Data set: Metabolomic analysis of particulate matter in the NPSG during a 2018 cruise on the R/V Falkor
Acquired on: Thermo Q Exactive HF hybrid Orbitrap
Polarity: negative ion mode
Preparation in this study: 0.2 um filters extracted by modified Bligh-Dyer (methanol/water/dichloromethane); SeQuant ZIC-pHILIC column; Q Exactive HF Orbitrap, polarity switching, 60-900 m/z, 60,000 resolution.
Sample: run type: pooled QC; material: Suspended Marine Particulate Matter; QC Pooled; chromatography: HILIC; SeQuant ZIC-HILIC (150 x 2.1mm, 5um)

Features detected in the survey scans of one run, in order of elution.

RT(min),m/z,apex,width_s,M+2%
9.14,208.934,6.0e5,4,-
9.14,152.883,4.8e5,4,-
9.14,66.009,4.4e5,4,-
9.14,136.862,3.9e5,5,-
9.14,150.886,3.9e5,4,-
9.14,131.035,3.7e5,6,-
9.14,210.931,2.6e5,4,-
9.14,286.912,2.4e5,4,-
9.14,170.881,2.0e5,23,-
9.14,232.925,1.9e5,6,-
9.14,168.884,1.8e5,23,-
9.14,154.880,1.4e5,4,-
9.14,268.801,1.3e5,6,-
9.14,186.850,1.2e5,21,-
9.14,200.931,1.2e5,4,-
9.14,198.934,1.0e5,5,-
9.14,204.825,9.6e4,4,-
9.14,172.878,9.5e4,22,-
9.14,88.003,8.2e4,29,-
9.14,266.804,8.2e4,8,-
9.19,113.923,3.9e5,59,-
9.21,107.043,1.4e5,17,-
9.24,60.870,1.6e5,10,-
9.25,60.983,2.7e5,16,-
9.25,61.017,1.3e5,6,-
9.27,160.841,2.1e5,4,-
9.27,162.838,1.6e5,4,-
9.28,157.907,6.7e5,32,-
9.28,159.905,1.6e5,23,-
9.28,89.013,7.8e4,14,-
9.33,332.917,1.1e5,19,-
9.34,136.880,2.0e5,46,-
9.34,190.844,1.0e5,40,-
9.36,168.916,3.8e5,20,-
9.36,90.970,2.0e5,10,-
9.36,212.862,2.0e5,18,-
9.36,188.847,1.5e5,30,-
9.36,311.912,1.2e5,11,-
9.36,171.914,9.8e4,14,-
9.36,98.973,9.1e4,22,-
9.37,214.859,2.1e5,17,-
9.37,172.910,1.4e5,13,-
9.37,207.846,1.0e5,11,-
9.39,312.909,3.8e5,16,42
9.39,170.913,3.8e5,19,-
9.39,122.035,1.7e5,5,-
9.39,187.883,1.3e5,13,-
9.39,216.856,1.3e5,12,-
9.39,286.765,1.2e5,9,-
9.39,158.908,1.0e5,23,-
9.39,184.894,8.5e4,19,-
9.39,246.807,8.4e4,9,-
9.41,188.879,5.2e5,16,44
9.41,186.882,3.9e5,17,-
9.41,118.040,3.3e5,4,-
9.41,284.768,2.7e5,9,-
9.41,282.771,2.3e5,10,-
9.41,280.774,1.4e5,9,-
9.41,156.911,1.4e5,22,-
9.41,149.046,9.6e4,8,-
9.41,202.073,9.0e4,8,-
9.41,160.051,7.9e4,8,-
9.42,228.806,6.7e5,8,26
9.42,206.846,5.1e5,12,-
9.42,208.843,3.3e5,9,-
9.42,108.936,3.2e5,17,-
9.42,320.732,1.8e5,6,-
9.42,210.840,1.2e5,10,-
9.42,318.735,1.2e5,6,-
9.42,322.729,1.1e5,5,-
9.42,169.917,1.1e5,14,-
9.44,204.848,3.5e5,10,-
9.44,97.972,1.2e5,24,-
9.45,96.953,1.1e5,17,-
9.45,228.904,9.8e4,6,-
9.47,162.838,6.8e5,5,-
9.47,160.841,6.6e5,4,-
9.47,199.805,4.8e5,5,-
9.47,131.035,2.6e5,6,-
9.47,152.915,1.2e5,4,-
9.47,150.918,1.2e5,7,-
9.47,151.950,1.2e5,9,-
9.47,108.019,9.1e4,6,-
9.48,74.961,3.8e5,16,-
9.48,152.947,2.7e5,11,-
9.48,76.958,1.5e5,16,-
9.48,132.951,1.3e5,8,-
9.48,110.933,1.2e5,15,-
9.48,93.008,1.2e5,9,-
9.48,166.927,1.1e5,9,-
9.48,162.067,1.0e5,7,-
9.48,137.035,9.8e4,14,-
9.50,60.983,7.0e5,10,-
9.50,150.950,4.1e5,12,-
9.50,60.870,3.3e5,4,-
9.50,169.833,3.1e5,5,-
9.50,167.836,2.8e5,5,-
9.50,173.082,2.0e5,19,-
9.50,171.831,1.8e5,5,-
9.50,170.833,1.4e5,15,-
9.50,172.830,8.3e4,6,-
9.50,134.949,7.7e4,4,-
9.51,190.943,1.3e5,9,-
9.51,60.974,1.1e5,10,-
9.53,115.039,1.7e5,25,-
9.54,115.075,3.9e5,33,-
9.56,100.984,5.5e5,9,-
9.56,60.870,4.3e5,6,-
9.56,233.103,1.8e5,34,-
9.56,256.947,1.4e5,27,-
9.56,97.040,9.0e4,11,-
9.56,91.058,7.7e4,8,-
9.57,76.969,4.9e5,9,-
9.57,128.032,3.6e5,22,-
9.57,155.058,1.5e5,20,-
9.57,71.013,1.4e5,22,-
9.57,249.098,1.1e5,31,-
9.59,152.046,1.0e5,5,-
9.60,143.070,3.0e5,28,-
9.60,61.002,3.0e5,6,-
9.60,348.870,2.9e5,32,-
9.60,263.114,1.3e5,33,-
9.60,171.102,1.2e5,15,-
9.60,126.002,9.8e4,8,-
9.60,247.082,8.0e4,15,-
9.62,60.967,6.3e5,6,-
9.62,61.017,4.9e5,11,-
9.62,118.040,3.5e5,6,-
9.62,90.009,2.4e5,6,-
9.62,138.066,1.2e5,8,-
9.62,217.072,1.2e5,48,-
9.62,322.919,1.1e5,10,-
9.62,333.156,9.4e4,11,-
9.63,91.029,5.8e5,13,-
9.63,60.870,5.0e5,4,-
9.63,66.009,4.0e5,8,-
9.63,131.035,3.9e5,5,-
9.63,60.957,2.2e5,16,-
9.63,201.077,1.9e5,54,-
9.63,202.073,1.4e5,20,-
9.63,172.062,1.3e5,5,-
9.63,99.019,1.3e5,23,-
9.63,103.039,8.5e4,8,-
9.65,134.981,6.5e5,215,-
9.65,123.901,4.9e5,63,-
9.65,65.997,1.7e5,21,-
9.65,97.065,1.6e5,70,-
9.65,114.019,1.2e5,30,-
9.65,273.098,9.6e4,10,-
9.65,246.930,8.0e4,10,-
9.66,125.899,1.9e5,22,-
9.66,213.073,1.1e5,15,-
9.68,61.017,2.3e5,12,-
9.68,191.975,1.7e5,28,-
9.69,231.087,2.0e5,52,-
9.69,95.024,1.5e5,16,-
9.71,115.003,3.4e5,24,-
9.71,146.035,1.9e5,6,-
9.71,149.994,1.4e5,107,-
9.71,133.040,1.4e5,20,-
9.72,125.035,1.4e5,24,-
9.72,60.974,1.4e5,12,-
9.72,206.952,1.2e5,35,-
9.72,307.140,9.4e4,7,-
9.72,171.138,9.0e4,24,-
9.74,227.362,1.6e5,12,-
9.74,144.975,1.4e5,47,-
9.74,217.108,1.1e5,19,-
9.74,203.056,9.9e4,33,-
9.74,256.236,9.4e4,5,-
9.75,80.011,3.5e5,50,-
9.77,145.051,6.8e5,9,-
9.77,120.056,4.8e5,8,-
9.77,105.045,4.5e5,10,-
9.77,130.040,4.1e5,11,-
9.77,134.035,3.7e5,15,-
9.77,136.051,3.5e5,16,-
9.77,133.051,3.0e5,12,-
9.77,189.077,2.7e5,15,-
9.77,186.078,2.4e5,24,-
9.77,177.077,2.0e5,24,-
9.77,146.071,1.5e5,12,-
9.77,93.008,1.4e5,13,-
9.77,60.975,1.2e5,9,-
9.78,171.067,4.2e5,17,-
9.78,118.040,4.0e5,14,-
9.78,157.051,3.9e5,8,-
9.78,187.061,2.4e5,22,-
9.78,147.067,2.0e5,14,-
9.78,198.078,1.7e5,9,-
9.78,221.067,1.5e5,67,-
9.78,149.046,1.4e5,22,-
9.78,89.023,1.1e5,7,-
9.80,201.113,1.2e5,24,-
9.81,148.051,5.5e5,8,-
9.81,92.024,4.3e5,12,-
9.81,163.062,4.2e5,13,-
9.81,82.029,3.9e5,6,-
9.81,68.013,3.6e5,22,-
9.81,122.035,3.3e5,12,-
9.81,150.066,2.9e5,22,-
9.81,107.024,2.5e5,11,-
9.81,124.051,2.2e5,20,-
9.81,111.055,1.8e5,18,-
9.81,108.019,1.6e5,12,-
9.81,138.066,1.4e5,23,-
9.81,121.040,1.4e5,39,-
9.81,135.982,1.3e5,15,-
9.81,97.040,1.2e5,15,-
9.83,121.051,4.6e5,15,-
9.83,61.009,1.5e5,38,-
9.83,174.974,1.4e5,24,-
9.83,245.103,1.2e5,10,-
9.84,110.035,2.1e5,61,-
9.84,144.056,1.5e5,14,-
9.86,60.870,5.8e5,4,-
9.86,61.027,2.4e5,29,-
9.86,259.119,1.8e5,85,-
9.88,243.124,1.2e5,95,-
9.88,333.156,7.7e4,12,-
9.89,145.061,4.5e5,14,-
9.89,227.359,1.8e5,31,-
9.89,173.977,1.1e5,5,-
9.89,256.236,1.0e5,5,-
9.89,83.049,8.9e4,7,-
9.91,129.091,1.6e5,105,-
9.91,217.108,1.2e5,46,-
9.91,284.268,1.1e5,14,-
9.91,291.145,9.0e4,5,-
9.91,114.985,8.5e4,16,-
9.92,219.087,2.7e5,61,-
9.94,289.130,1.8e5,42,-
9.94,128.034,1.1e5,35,-
9.95,101.034,1.0e5,23,-
9.97,166.957,9.7e4,15,-
9.98,60.957,2.4e5,32,-
9.98,60.979,1.6e5,26,-
9.98,135.982,9.5e4,7,-
10.00,277.130,2.5e5,81,-
10.00,187.097,1.4e5,51,-
10.01,249.977,5.7e5,226,-
10.01,120.056,4.7e5,4,-
10.01,129.055,3.0e5,115,-
10.01,133.051,2.7e5,16,-
10.01,166.054,2.1e5,60,-
10.01,172.062,1.4e5,15,-
10.01,154.947,1.0e5,16,-
10.03,159.066,3.6e5,70,-
10.03,60.974,1.2e5,13,-
10.03,307.140,9.7e4,11,-
10.04,341.109,5.9e5,13,-
10.04,60.967,3.8e5,4,-
10.04,146.072,1.6e5,10,-
10.04,247.082,9.7e4,8,-
10.06,61.027,2.4e5,8,-
10.06,75.008,1.6e5,60,-
10.06,237.124,1.0e5,35,-
10.07,227.358,1.6e5,6,-
10.07,375.132,1.0e5,9,-
10.07,213.073,9.7e4,10,-
10.07,216.089,9.1e4,13,-
10.10,90.009,2.1e5,10,-
10.10,352.146,1.6e5,15,-
10.10,256.237,8.8e4,13,-
10.10,249.098,8.6e4,13,-
10.12,105.959,2.1e5,78,-
10.13,115.075,4.3e5,75,-
10.13,81.045,3.4e5,8,-
10.13,122.035,3.0e5,10,-
10.13,171.067,3.0e5,15,-
10.13,65.997,2.6e5,11,-
10.13,198.956,2.0e5,36,-
10.13,93.008,1.5e5,15,-
10.13,111.055,1.4e5,11,-
10.13,114.019,1.4e5,14,-
10.13,333.156,1.2e5,16,-
10.13,246.930,9.2e4,15,-
10.15,82.040,3.0e5,10,-
10.15,87.044,2.8e5,130,-
10.15,121.028,2.7e5,45,-
10.15,127.039,2.1e5,53,-
10.15,157.015,1.2e5,30,-
10.15,273.098,1.1e5,29,-
10.15,174.974,9.5e4,13,-
10.16,65.013,6.1e5,5,-
10.16,92.024,3.6e5,9,-
10.16,95.024,1.8e5,25,-
10.16,108.019,1.8e5,9,-
10.16,227.362,1.7e5,17,-
10.16,61.009,1.7e5,35,-
10.16,149.046,1.4e5,16,-
10.16,94.913,1.3e5,24,-
10.16,96.008,7.9e4,5,-
10.18,273.135,1.4e5,25,-
10.18,89.023,1.1e5,29,-
10.19,61.027,2.4e5,7,-
10.19,103.039,8.3e4,9,-
10.21,118.040,3.5e5,5,-
10.21,148.051,3.3e5,12,-
10.21,203.056,1.2e5,13,-
10.21,263.114,8.2e4,7,-
10.22,68.013,4.2e5,4,-
10.22,165.019,4.2e5,23,-
10.22,123.055,2.9e5,6,-
10.24,61.036,2.0e5,28,-
10.24,213.149,1.7e5,215,-
10.24,155.070,7.6e4,11,-
10.25,60.870,5.6e5,7,-
10.25,84.008,1.5e5,95,-
10.27,129.018,5.2e5,70,-
10.27,103.998,1.0e5,35,-
10.27,291.145,8.6e4,8,-
10.28,96.976,2.6e5,51,-
10.28,257.922,1.1e5,9,-
10.28,560.876,9.7e4,6,-
10.30,60.975,1.9e5,20,-
10.31,174.974,1.5e5,5,-
10.33,131.034,3.9e5,15,-
10.33,83.049,9.7e4,23,-
10.36,130.040,4.3e5,5,-
10.36,120.056,4.2e5,8,-
10.36,105.045,4.0e5,7,-
10.36,118.040,3.9e5,5,-
10.36,121.051,3.5e5,9,-
10.36,95.979,3.4e5,95,-
10.36,157.051,3.2e5,5,-
10.36,74.024,2.7e5,16,-
10.36,111.055,2.0e5,30,-
10.36,144.056,1.7e5,9,-
10.36,136.076,1.4e5,12,-
10.36,101.023,1.3e5,74,-
10.39,198.078,1.6e5,10,-
10.42,60.958,2.0e5,10,-
10.42,560.876,1.4e5,11,-
10.42,201.113,9.0e4,24,-
10.44,60.967,6.6e5,9,-
10.44,135.970,2.7e5,54,-
10.44,186.078,1.5e5,9,-
10.44,149.046,7.8e4,10,-
10.45,61.017,2.7e5,5,-
10.45,317.161,1.2e5,11,-
10.47,61.027,2.9e5,25,-
10.48,168.004,9.9e4,30,-
10.48,215.074,7.6e4,6,-
10.50,227.359,2.1e5,74,-
10.50,60.974,1.8e5,15,-
10.50,103.039,9.4e4,26,-
10.51,131.034,3.7e5,26,-
10.51,245.103,9.0e4,11,-
10.53,60.869,5.1e5,5,-
10.53,283.264,3.9e5,231,-
10.53,134.960,3.1e5,102,-
10.53,174.974,1.1e5,10,-
10.54,61.010,1.6e5,28,-
10.57,116.933,1.9e5,63,-
10.57,173.977,1.4e5,22,-
10.59,68.013,3.2e5,13,-
10.59,92.024,3.0e5,8,-
10.59,95.024,2.0e5,5,-
10.59,110.035,1.6e5,8,-
10.60,60.957,2.6e5,21,-
10.62,124.051,1.8e5,5,-
10.62,133.051,1.5e5,5,-
10.62,346.056,1.2e5,11,-
10.63,91.029,6.0e5,7,-
10.63,134.035,3.3e5,21,-
10.63,339.904,3.2e5,168,-
10.63,175.061,3.1e5,68,-
10.63,148.051,2.9e5,9,-
10.63,66.009,2.6e5,15,-
10.63,146.071,1.9e5,5,-
10.63,147.067,1.8e5,6,-
10.63,135.982,1.3e5,24,-
10.66,60.870,5.7e5,14,-
10.66,351.041,3.9e5,25,-
10.68,199.170,3.0e5,110,-
10.68,61.036,2.1e5,77,-
10.69,111.019,8.8e4,14,-
10.71,163.062,3.6e5,14,-
10.71,168.027,1.3e5,8,-
10.71,100.039,1.2e5,17,-
10.71,172.062,1.1e5,10,-
10.72,99.044,2.4e5,97,-
10.72,186.025,1.8e5,11,-
10.74,129.018,4.4e5,50,-
10.74,187.097,1.1e5,22,-
10.74,144.974,9.5e4,16,-
10.75,128.034,2.1e5,19,-
10.75,102.055,1.7e5,15,-
10.75,61.010,1.3e5,14,-
10.77,155.999,2.3e5,8,-
10.77,227.362,1.7e5,28,-
10.78,61.027,2.6e5,15,-
10.80,135.944,1.2e5,58,-
10.81,85.028,2.7e5,101,-
10.81,83.049,1.3e5,12,-
10.81,256.236,1.0e5,5,-
10.83,161.045,6.9e5,94,-
10.83,317.055,2.3e5,13,-
10.83,171.138,8.7e4,19,-
